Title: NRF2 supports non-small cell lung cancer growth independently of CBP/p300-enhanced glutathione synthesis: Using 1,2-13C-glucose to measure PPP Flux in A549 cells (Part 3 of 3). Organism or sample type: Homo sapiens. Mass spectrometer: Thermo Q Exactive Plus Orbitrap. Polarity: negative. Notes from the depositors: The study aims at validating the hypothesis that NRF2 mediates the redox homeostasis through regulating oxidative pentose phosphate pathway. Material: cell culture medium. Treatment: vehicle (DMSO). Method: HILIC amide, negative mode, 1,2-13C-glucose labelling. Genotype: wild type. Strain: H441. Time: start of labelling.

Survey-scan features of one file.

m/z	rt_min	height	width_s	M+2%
60.031	6.83	1.4e5	6	-
155.063	6.83	9.5e4	6	-
137.026	6.83	7.1e4	8	-
155.009	6.83	6.6e4	5	-
125.899	6.84	1.9e5	3	-
359.014	6.84	5.7e4	2	-
94.979	6.84	1.2e6	5	-
61.019	6.87	1.4e5	4	-
120.021	6.87	6.3e4	7	-
135.944	6.87	6.2e5	7	-
125.899	6.87	1.7e5	3	-
116.933	6.88	3.3e5	7	-
373.897	6.88	7.5e4	5	-
297.171	6.88	6.7e4	9	-
137.026	6.88	8.4e4	4	-
94.979	6.89	1.2e6	3	-
155.007	6.89	1.0e5	2	-
116.923	6.90	5.9e4	6	-
125.899	6.90	1.6e5	4	-
96.968	6.92	1.0e6	7	-
136.990	6.92	4.6e5	15	-
217.011	6.92	1.3e5	3	-
155.063	6.92	8.7e4	3	-
105.988	6.92	6.1e4	14	-
60.019	6.93	2.4e5	5	-
62.002	6.93	1.8e5	1	-
154.994	6.93	1.3e5	31	-
142.015	6.93	7.6e4	4	-
60.001	6.94	1.6e5	8	-
172.950	6.94	5.9e4	3	-
125.899	6.95	1.5e5	4	-
60.018	6.95	1.9e5	1	-
94.979	6.96	1.2e6	3	-
76.969	6.96	1.1e5	7	-
362.933	6.97	7.7e4	6	-
116.968	6.97	6.2e4	4	-
155.063	6.98	9.5e4	4	-
172.965	6.98	7.0e4	3	-
173.030	6.98	6.8e4	4	-
96.968	6.99	8.4e5	2	-
125.899	6.99	1.5e5	3	-
137.026	7.00	7.7e4	1	-
172.884	7.00	6.5e4	8	-
175.953	7.00	5.9e4	11	-
173.117	7.00	5.8e4	3	-
94.979	7.01	1.2e6	4	-
135.944	7.01	6.2e5	5	-
217.011	7.01	1.3e5	5	-
309.171	7.01	6.2e4	33	-
216.992	7.01	6.1e4	16	-
76.968	7.02	1.3e5	2	-
137.026	7.03	9.2e4	2	-
116.933	7.03	3.6e5	16	-
202.025	7.03	8.6e4	6	-
383.066	7.03	6.3e4	15	-
316.927	7.03	5.9e4	51	-
258.921	7.03	5.7e4	11	-
217.011	7.04	1.0e5	2	-
94.979	7.05	1.1e6	1	-
335.902	7.05	7.2e4	5	-
125.899	7.05	1.7e5	3	-
60.019	7.05	1.6e5	2	-
154.938	7.06	9.9e4	7	-
154.994	7.07	1.2e5	3	-
137.026	7.07	7.3e4	4	-
116.923	7.07	6.0e4	5	-
94.979	7.08	1.2e6	4	-
351.112	7.08	6.0e4	2	-
134.046	7.08	3.5e5	23	-
76.969	7.08	1.1e5	3	-
125.899	7.08	1.5e5	3	-
136.990	7.09	4.7e5	4	-
282.545	7.09	6.2e4	2	-
135.944	7.10	6.9e5	5	-
60.019	7.11	2.3e5	3	-
132.953	7.11	6.1e4	13	-
94.979	7.12	1.2e6	2	-
60.031	7.12	1.5e5	8	-
172.965	7.12	6.9e4	3	-
173.030	7.12	6.4e4	8	-
125.899	7.12	1.8e5	2	-
76.969	7.13	1.0e5	4	-
137.026	7.15	8.1e4	8	-
76.969	7.15	1.1e5	3	-
94.029	7.15	6.5e4	21	-
154.996	7.16	7.0e4	3	-
125.899	7.16	1.9e5	4	-
155.063	7.16	1.0e5	8	-
155.007	7.17	1.0e5	7	-
99.924	7.17	1.0e5	15	-
135.944	7.17	6.1e5	2	-
155.107	7.17	6.6e4	6	-
94.979	7.18	1.2e6	4	-
243.033	7.19	6.7e4	4	-
324.914	7.19	5.7e4	7	-
217.011	7.19	1.0e5	7	-
154.938	7.21	1.0e5	4	-
370.923	7.21	6.5e4	6	-
294.942	7.21	6.3e4	7	-
172.883	7.21	6.2e4	8	-
